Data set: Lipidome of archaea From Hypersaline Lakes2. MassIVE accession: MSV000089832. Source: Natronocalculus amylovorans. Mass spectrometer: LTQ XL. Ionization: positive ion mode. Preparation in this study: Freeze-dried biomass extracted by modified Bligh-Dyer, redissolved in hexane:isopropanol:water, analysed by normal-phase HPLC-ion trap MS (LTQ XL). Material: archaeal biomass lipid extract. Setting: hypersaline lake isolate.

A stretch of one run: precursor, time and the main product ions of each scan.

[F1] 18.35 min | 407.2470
360.198 Th / 999
361.163 Th / 243
362.159 Th / 29

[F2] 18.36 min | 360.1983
301.924 Th / 999
303.966 Th / 214
318.883 Th / 193

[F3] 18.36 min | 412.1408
350.260 Th / 25
366.091 Th / 999
367.273 Th / 222
393.041 Th / 45
394.138 Th / 29
395.093 Th / 35
410.114 Th / 71

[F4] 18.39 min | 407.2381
360.147 Th / 999
361.217 Th / 246
362.231 Th / 31

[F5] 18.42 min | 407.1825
360.215 Th / 999
361.163 Th / 235
362.198 Th / 34

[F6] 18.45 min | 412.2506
350.039 Th / 23
366.199 Th / 999
367.225 Th / 219
393.036 Th / 34
394.242 Th / 40
395.199 Th / 32
410.132 Th / 89

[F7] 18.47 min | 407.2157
360.174 Th / 999
361.183 Th / 242
362.116 Th / 28

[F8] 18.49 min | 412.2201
340.839 Th / 21
366.170 Th / 999
367.241 Th / 270
393.077 Th / 37
394.312 Th / 31
395.285 Th / 34
410.118 Th / 73
412.219 Th / 178

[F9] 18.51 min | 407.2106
360.145 Th / 999
361.209 Th / 240
362.283 Th / 30

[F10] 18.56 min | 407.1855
360.090 Th / 999
361.174 Th / 282
362.244 Th / 33

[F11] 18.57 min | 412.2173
364.199 Th / 24
366.147 Th / 999
367.174 Th / 264
393.074 Th / 40
394.171 Th / 28
395.161 Th / 34
410.221 Th / 81

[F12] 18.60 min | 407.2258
360.099 Th / 999
361.141 Th / 260
362.264 Th / 39

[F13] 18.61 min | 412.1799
366.142 Th / 999
367.164 Th / 246
393.072 Th / 33
395.112 Th / 37
410.231 Th / 67

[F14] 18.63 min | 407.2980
360.155 Th / 999
361.233 Th / 256
362.242 Th / 26

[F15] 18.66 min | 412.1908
365.238 Th / 21
366.218 Th / 999
367.311 Th / 210
393.135 Th / 30
394.276 Th / 36
395.161 Th / 24
410.134 Th / 66
412.185 Th / 149

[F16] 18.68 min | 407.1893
360.127 Th / 999
361.118 Th / 271
362.248 Th / 42
407.189 Th / 52

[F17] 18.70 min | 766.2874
338.229 Th / 415
368.393 Th / 36
381.362 Th / 57
382.165 Th / 79
384.044 Th / 999
406.162 Th / 111
747.117 Th / 83
748.312 Th / 43
749.154 Th / 37
764.204 Th / 59

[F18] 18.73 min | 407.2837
360.099 Th / 999
361.207 Th / 253
362.224 Th / 38

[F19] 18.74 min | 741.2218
310.103 Th / 177
338.237 Th / 290
339.299 Th / 170
356.016 Th / 511
357.040 Th / 150
384.002 Th / 999
385.037 Th / 511
722.074 Th / 107
723.022 Th / 158
739.294 Th / 193

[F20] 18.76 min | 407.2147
360.107 Th / 999
361.216 Th / 257
362.170 Th / 35

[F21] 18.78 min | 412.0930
364.228 Th / 27
366.174 Th / 999
367.150 Th / 271
392.139 Th / 20
393.151 Th / 33
394.110 Th / 26
394.964 Th / 44
410.155 Th / 64

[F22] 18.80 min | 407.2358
360.161 Th / 999
361.146 Th / 249
362.199 Th / 29

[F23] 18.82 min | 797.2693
345.277 Th / 52
355.095 Th / 47
401.269 Th / 62
412.005 Th / 45
453.160 Th / 999
454.043 Th / 167
591.106 Th / 41
699.331 Th / 135
700.403 Th / 82
741.233 Th / 57

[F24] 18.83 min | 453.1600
99.027 Th / 208
111.142 Th / 140
125.166 Th / 91
127.047 Th / 111
140.995 Th / 69
155.030 Th / 160
169.032 Th / 74
172.970 Th / 870
354.999 Th / 999
356.263 Th / 191

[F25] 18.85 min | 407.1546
360.218 Th / 999
361.199 Th / 221
362.165 Th / 32

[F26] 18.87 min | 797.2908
173.003 Th / 30
345.220 Th / 55
355.099 Th / 51
401.130 Th / 51
453.058 Th / 999
454.161 Th / 214
591.139 Th / 35
699.497 Th / 140
700.441 Th / 65
741.250 Th / 65

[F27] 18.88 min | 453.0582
97.122 Th / 67
99.065 Th / 225
112.980 Th / 90
125.148 Th / 90
127.028 Th / 76
141.141 Th / 64
154.943 Th / 160
172.969 Th / 695
355.120 Th / 999
356.090 Th / 162

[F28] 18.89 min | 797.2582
343.268 Th / 34
345.219 Th / 52
355.157 Th / 42
401.217 Th / 50
453.046 Th / 999
454.160 Th / 172
591.071 Th / 39
699.379 Th / 151
700.421 Th / 61
741.247 Th / 51

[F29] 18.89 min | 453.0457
98.948 Th / 219
111.124 Th / 114
113.033 Th / 69
125.145 Th / 89
155.008 Th / 125
169.021 Th / 71
173.020 Th / 776
355.026 Th / 999
356.111 Th / 196
435.211 Th / 63

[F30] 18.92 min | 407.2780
360.136 Th / 999
361.186 Th / 255
362.199 Th / 32

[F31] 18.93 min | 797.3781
345.230 Th / 50
355.079 Th / 44
401.266 Th / 56
453.112 Th / 999
454.146 Th / 157
591.126 Th / 36
647.036 Th / 34
699.442 Th / 125
700.347 Th / 64
741.205 Th / 56

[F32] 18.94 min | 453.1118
97.118 Th / 72
98.917 Th / 193
111.104 Th / 120
125.047 Th / 89
141.114 Th / 64
155.076 Th / 149
172.895 Th / 749
354.990 Th / 999
356.153 Th / 168
435.147 Th / 65

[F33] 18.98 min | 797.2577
343.219 Th / 36
345.256 Th / 45
354.995 Th / 37
401.152 Th / 46
453.035 Th / 999
454.101 Th / 146
591.167 Th / 38
699.411 Th / 148
700.557 Th / 70
741.225 Th / 49

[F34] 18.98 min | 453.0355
97.126 Th / 68
99.006 Th / 217
111.107 Th / 117
125.035 Th / 61
127.120 Th / 64
154.866 Th / 126
172.918 Th / 757
355.093 Th / 999
356.172 Th / 165
435.092 Th / 65

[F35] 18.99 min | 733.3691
339.033 Th / 363
340.049 Th / 80
355.085 Th / 114
357.143 Th / 806
358.122 Th / 174
435.111 Th / 104
453.070 Th / 999
454.182 Th / 207
635.045 Th / 71
715.157 Th / 44

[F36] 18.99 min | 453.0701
99.007 Th / 196
111.143 Th / 159
112.892 Th / 120
139.100 Th / 64
152.862 Th / 64
155.093 Th / 100
172.937 Th / 999
355.091 Th / 847
356.171 Th / 155
435.197 Th / 72

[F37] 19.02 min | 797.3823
173.010 Th / 36
345.219 Th / 40
355.122 Th / 46
401.233 Th / 51
453.058 Th / 999
454.064 Th / 188
591.149 Th / 37
699.338 Th / 131
700.389 Th / 69
741.223 Th / 37

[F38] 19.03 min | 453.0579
97.115 Th / 90
99.015 Th / 225
111.144 Th / 107
113.093 Th / 66
125.064 Th / 113
126.983 Th / 71
154.976 Th / 142
173.014 Th / 767
355.063 Th / 999
356.096 Th / 182

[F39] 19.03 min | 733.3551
172.906 Th / 56
339.011 Th / 384
340.176 Th / 76
355.111 Th / 104
357.057 Th / 999
358.215 Th / 219
435.093 Th / 115
453.086 Th / 980
454.201 Th / 175
635.199 Th / 74

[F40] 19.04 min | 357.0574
77.106 Th / 999
99.060 Th / 227
113.141 Th / 248
127.092 Th / 190
140.965 Th / 226
169.004 Th / 184
182.827 Th / 175
196.928 Th / 241
211.111 Th / 174
339.156 Th / 405

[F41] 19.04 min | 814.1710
453.121 Th / 27
795.312 Th / 115
796.652 Th / 237
797.261 Th / 999

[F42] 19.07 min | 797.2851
345.108 Th / 45
354.969 Th / 44
401.177 Th / 47
453.054 Th / 999
454.148 Th / 161
591.116 Th / 34
647.264 Th / 35
699.373 Th / 130
700.348 Th / 64
741.225 Th / 58

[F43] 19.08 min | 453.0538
97.100 Th / 68
99.013 Th / 202
111.068 Th / 114
112.914 Th / 82
125.048 Th / 74
127.166 Th / 55
155.008 Th / 140
172.958 Th / 738
354.931 Th / 999
356.124 Th / 154

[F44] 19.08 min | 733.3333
172.962 Th / 55
339.158 Th / 359
340.236 Th / 62
355.027 Th / 106
357.222 Th / 867
358.154 Th / 173
435.196 Th / 119
453.066 Th / 999
454.148 Th / 176
635.116 Th / 70

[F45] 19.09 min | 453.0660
97.065 Th / 110
99.093 Th / 230
111.120 Th / 163
125.135 Th / 92
155.002 Th / 172
166.854 Th / 74
172.948 Th / 881
299.117 Th / 81
355.004 Th / 999
356.118 Th / 129

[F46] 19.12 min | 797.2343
343.125 Th / 35
345.261 Th / 42
355.057 Th / 36
401.256 Th / 50
453.121 Th / 999
454.122 Th / 158
591.076 Th / 36
699.460 Th / 119
700.381 Th / 70
741.258 Th / 40

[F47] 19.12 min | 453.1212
99.038 Th / 234
111.017 Th / 125
125.165 Th / 106
127.022 Th / 63
141.173 Th / 66
155.084 Th / 139
168.894 Th / 65
172.896 Th / 887
354.977 Th / 999
356.165 Th / 129

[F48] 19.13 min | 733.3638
182.999 Th / 47
339.058 Th / 378
340.118 Th / 77
355.108 Th / 99
357.045 Th / 952
358.158 Th / 206
435.125 Th / 132
453.131 Th / 999
454.053 Th / 208
635.379 Th / 54

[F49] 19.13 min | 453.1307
99.037 Th / 272
111.147 Th / 130
113.048 Th / 72
125.137 Th / 91
127.116 Th / 76
139.076 Th / 80
154.886 Th / 125
172.943 Th / 790
355.051 Th / 999
356.071 Th / 168

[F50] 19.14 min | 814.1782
795.134 Th / 130
796.397 Th / 123
797.290 Th / 999

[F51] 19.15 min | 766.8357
338.208 Th / 491
382.035 Th / 22
384.009 Th / 999
747.119 Th / 221
748.175 Th / 106
749.204 Th / 46
765.169 Th / 33

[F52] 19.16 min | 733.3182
339.089 Th / 360
340.312 Th / 65
355.043 Th / 117
356.236 Th / 58
357.214 Th / 907
358.267 Th / 171
435.093 Th / 146
453.029 Th / 999
454.097 Th / 221
635.228 Th / 56

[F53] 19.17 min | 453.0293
97.059 Th / 93
99.096 Th / 334
111.047 Th / 181
125.143 Th / 112
153.041 Th / 85
155.051 Th / 140
172.948 Th / 948
183.046 Th / 80
355.051 Th / 999
356.085 Th / 289

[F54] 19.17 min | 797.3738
343.228 Th / 37
345.166 Th / 53
354.985 Th / 39
401.258 Th / 53
453.156 Th / 999
454.104 Th / 166
591.079 Th / 37
699.449 Th / 125
700.377 Th / 62
741.215 Th / 43

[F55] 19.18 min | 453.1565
98.942 Th / 218
111.064 Th / 114
112.964 Th / 71
125.032 Th / 74
126.948 Th / 77
153.038 Th / 60
155.067 Th / 123
172.881 Th / 807
354.997 Th / 999
356.052 Th / 202

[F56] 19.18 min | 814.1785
453.172 Th / 21
795.194 Th / 155
796.512 Th / 198
797.323 Th / 999
799.294 Th / 50

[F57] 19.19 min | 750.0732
365.448 Th / 29
366.185 Th / 83
367.328 Th / 103
368.279 Th / 999
406.070 Th / 48
705.091 Th / 30
731.393 Th / 126
733.137 Th / 859
734.034 Th / 30
748.478 Th / 110

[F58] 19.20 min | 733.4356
172.990 Th / 50
339.150 Th / 262
340.063 Th / 64
355.035 Th / 105
357.097 Th / 883
358.076 Th / 163
435.134 Th / 110
453.085 Th / 999
454.145 Th / 200
635.206 Th / 79

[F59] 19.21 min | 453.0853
99.035 Th / 271
111.039 Th / 213
125.039 Th / 93
141.129 Th / 91
155.088 Th / 157
173.029 Th / 886
197.146 Th / 112
210.926 Th / 98
355.062 Th / 999
356.133 Th / 116

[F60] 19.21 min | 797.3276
343.214 Th / 41
345.201 Th / 44
355.025 Th / 40
401.164 Th / 48
453.042 Th / 999
454.079 Th / 174
591.177 Th / 35
699.340 Th / 120
700.476 Th / 58
741.222 Th / 47

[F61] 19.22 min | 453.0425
98.947 Th / 258
111.109 Th / 129
113.094 Th / 68
125.119 Th / 90
155.056 Th / 120
172.923 Th / 729
183.064 Th / 62
196.972 Th / 63
355.008 Th / 999
356.102 Th / 144

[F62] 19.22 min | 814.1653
795.151 Th / 122
796.276 Th / 120
797.272 Th / 999
799.165 Th / 54

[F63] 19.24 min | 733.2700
172.978 Th / 52
338.989 Th / 348
340.188 Th / 83
355.120 Th / 113
357.069 Th / 936
358.155 Th / 167
435.166 Th / 121
453.029 Th / 999
454.142 Th / 191
635.083 Th / 82

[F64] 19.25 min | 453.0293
99.038 Th / 299
111.121 Th / 140
113.080 Th / 83
125.134 Th / 139
126.972 Th / 102
139.138 Th / 53
154.894 Th / 93
173.047 Th / 796
355.099 Th / 999
356.126 Th / 133

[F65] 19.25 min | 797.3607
343.212 Th / 41
345.211 Th / 46
355.029 Th / 41
401.210 Th / 53
453.109 Th / 999
454.159 Th / 162
591.140 Th / 37
699.463 Th / 110
700.431 Th / 64
741.236 Th / 57

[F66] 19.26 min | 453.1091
97.109 Th / 78
98.963 Th / 223
111.007 Th / 110
113.129 Th / 62
125.047 Th / 84
127.079 Th / 65
154.968 Th / 117
173.027 Th / 711
355.088 Th / 999
356.128 Th / 154

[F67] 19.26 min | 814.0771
538.414 Th / 25
795.207 Th / 325
796.556 Th / 289
797.271 Th / 999
799.270 Th / 39

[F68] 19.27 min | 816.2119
308.930 Th / 30
341.139 Th / 53
385.055 Th / 67
547.150 Th / 61
737.367 Th / 37
755.096 Th / 29
797.170 Th / 783
798.273 Th / 910
799.252 Th / 999
800.157 Th / 385

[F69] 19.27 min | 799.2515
309.073 Th / 94
341.126 Th / 121
385.039 Th / 138
453.093 Th / 999
454.115 Th / 370
547.219 Th / 130
699.353 Th / 104
700.424 Th / 109
711.254 Th / 87
755.193 Th / 84

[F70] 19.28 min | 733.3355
172.970 Th / 52
339.106 Th / 374
340.246 Th / 62
354.959 Th / 89
357.224 Th / 927
358.167 Th / 174
435.200 Th / 127
453.063 Th / 999
454.200 Th / 261
635.095 Th / 77

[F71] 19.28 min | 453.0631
97.101 Th / 134
99.024 Th / 301
110.994 Th / 179
125.060 Th / 140
126.962 Th / 113
139.091 Th / 47
155.009 Th / 173
172.995 Th / 999
355.021 Th / 869
356.191 Th / 168

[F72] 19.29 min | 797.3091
343.130 Th / 40
345.295 Th / 48
355.068 Th / 40
401.294 Th / 59
453.104 Th / 999
454.116 Th / 172
591.119 Th / 44
699.294 Th / 119
700.377 Th / 74
741.253 Th / 48

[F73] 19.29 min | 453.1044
97.013 Th / 60
98.994 Th / 225
113.114 Th / 63
125.119 Th / 68
154.864 Th / 114
169.185 Th / 52
172.977 Th / 750
354.979 Th / 999
356.084 Th / 161
435.122 Th / 47

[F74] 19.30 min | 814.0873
453.200 Th / 23
794.591 Th / 29
795.257 Th / 275
796.698 Th / 394
797.323 Th / 999
799.240 Th / 72
812.172 Th / 24

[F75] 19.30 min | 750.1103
366.208 Th / 42
366.959 Th / 33
368.167 Th / 960
406.201 Th / 45
713.734 Th / 31
730.331 Th / 28
731.305 Th / 49
732.512 Th / 187
733.266 Th / 999
748.346 Th / 46

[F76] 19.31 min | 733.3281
172.877 Th / 40
339.124 Th / 355
340.122 Th / 77
355.052 Th / 105
357.124 Th / 870
358.140 Th / 165
435.118 Th / 117
453.007 Th / 999
454.212 Th / 186
635.150 Th / 82

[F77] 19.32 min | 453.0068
98.915 Th / 300
111.082 Th / 146
113.127 Th / 78
125.041 Th / 100
139.022 Th / 115
154.964 Th / 103
172.877 Th / 955
355.007 Th / 999
356.128 Th / 127
435.144 Th / 73

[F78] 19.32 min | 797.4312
172.888 Th / 42
345.134 Th / 53
355.016 Th / 52
401.216 Th / 50
453.051 Th / 999
454.127 Th / 180
591.112 Th / 45
699.366 Th / 140
700.427 Th / 62
741.244 Th / 58

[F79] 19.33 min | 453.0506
98.968 Th / 226
111.098 Th / 143
125.127 Th / 61
139.104 Th / 58
155.013 Th / 114
168.944 Th / 52
173.006 Th / 750
355.085 Th / 999
356.168 Th / 177
435.077 Th / 91

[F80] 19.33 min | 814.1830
795.237 Th / 169
796.374 Th / 199
797.261 Th / 999
799.249 Th / 169

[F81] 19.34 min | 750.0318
319.221 Th / 38
368.082 Th / 689
406.234 Th / 74
663.332 Th / 49
730.673 Th / 95
731.330 Th / 84
732.688 Th / 303
733.343 Th / 999
734.307 Th / 87
748.259 Th / 81

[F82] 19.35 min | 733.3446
172.964 Th / 49
339.055 Th / 346
340.245 Th / 66
355.149 Th / 101
357.102 Th / 958
358.200 Th / 192
435.116 Th / 119
453.044 Th / 999
454.175 Th / 194
635.279 Th / 61

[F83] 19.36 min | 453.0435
99.024 Th / 222
111.085 Th / 140
125.132 Th / 138
154.938 Th / 126
172.925 Th / 896
182.819 Th / 91
197.068 Th / 66
355.077 Th / 999
356.194 Th / 183
435.180 Th / 76

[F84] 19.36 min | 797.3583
173.015 Th / 41
345.222 Th / 48
355.107 Th / 42
401.287 Th / 60
453.023 Th / 999
454.051 Th / 183
591.189 Th / 48
699.370 Th / 145
700.440 Th / 62
741.246 Th / 58

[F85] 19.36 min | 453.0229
97.102 Th / 77
99.011 Th / 174
111.102 Th / 102
112.973 Th / 68
125.138 Th / 69
155.044 Th / 119
172.947 Th / 731
354.994 Th / 999
356.118 Th / 174
435.025 Th / 56

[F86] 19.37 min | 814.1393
795.286 Th / 219
796.441 Th / 260
797.217 Th / 999
799.247 Th / 76

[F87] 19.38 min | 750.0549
365.051 Th / 48
366.225 Th / 22
368.217 Th / 531
406.267 Th / 20
663.140 Th / 30
730.869 Th / 53
733.222 Th / 999
734.166 Th / 75
748.199 Th / 46

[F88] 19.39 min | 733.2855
172.975 Th / 56
339.085 Th / 309
340.142 Th / 57
355.025 Th / 110
357.051 Th / 845
358.202 Th / 197
435.167 Th / 109
453.100 Th / 999
454.098 Th / 206
635.240 Th / 58

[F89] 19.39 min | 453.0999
99.040 Th / 230
125.056 Th / 99
126.996 Th / 119
139.079 Th / 65
153.057 Th / 60
154.990 Th / 128
172.982 Th / 999
196.967 Th / 64
355.034 Th / 795
356.090 Th / 144

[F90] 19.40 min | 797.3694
343.136 Th / 40
345.250 Th / 56
355.075 Th / 47
401.252 Th / 50
453.119 Th / 999
454.144 Th / 168
591.082 Th / 42
699.375 Th / 141
700.392 Th / 67
741.311 Th / 43

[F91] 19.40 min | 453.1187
99.049 Th / 229
111.085 Th / 158
125.089 Th / 99
126.932 Th / 66
139.131 Th / 52
154.979 Th / 141
172.920 Th / 815
183.007 Th / 56
354.994 Th / 999
356.010 Th / 203

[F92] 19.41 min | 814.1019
453.117 Th / 22
795.247 Th / 285
796.410 Th / 220
797.287 Th / 999
799.216 Th / 44

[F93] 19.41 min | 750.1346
368.133 Th / 552
663.174 Th / 21
730.490 Th / 25
731.169 Th / 51
732.159 Th / 51
733.268 Th / 999
734.245 Th / 57
748.272 Th / 46

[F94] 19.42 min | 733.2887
172.953 Th / 47
339.113 Th / 322
340.103 Th / 70
355.041 Th / 108
357.097 Th / 849
358.077 Th / 173
435.128 Th / 120
453.045 Th / 999
454.100 Th / 188
635.137 Th / 67

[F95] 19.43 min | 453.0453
98.893 Th / 234
111.107 Th / 159
113.089 Th / 93
125.067 Th / 113
127.032 Th / 104
153.078 Th / 65
155.045 Th / 140
172.906 Th / 999
354.978 Th / 905
356.113 Th / 241

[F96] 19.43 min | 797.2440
343.249 Th / 37
345.251 Th / 50
355.053 Th / 45
401.312 Th / 47
453.078 Th / 999
454.107 Th / 197
591.058 Th / 39
699.314 Th / 127
700.319 Th / 66
741.210 Th / 46

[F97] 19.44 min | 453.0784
97.059 Th / 76
98.931 Th / 176
111.110 Th / 112
112.990 Th / 105
125.101 Th / 126
154.951 Th / 124
172.938 Th / 856
355.071 Th / 999
356.069 Th / 161
435.062 Th / 56

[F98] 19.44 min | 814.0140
453.117 Th / 25
794.327 Th / 25
795.302 Th / 470
796.429 Th / 400
797.219 Th / 999

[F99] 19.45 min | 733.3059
337.106 Th / 45
339.120 Th / 374
340.250 Th / 59
355.051 Th / 105
357.122 Th / 877
358.169 Th / 174
435.221 Th / 95
453.030 Th / 999
454.134 Th / 205
635.131 Th / 54

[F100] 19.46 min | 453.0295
97.127 Th / 119
98.933 Th / 226
113.046 Th / 89
125.151 Th / 90
127.133 Th / 80
154.921 Th / 108
172.967 Th / 999
355.033 Th / 984
356.073 Th / 260
435.067 Th / 86
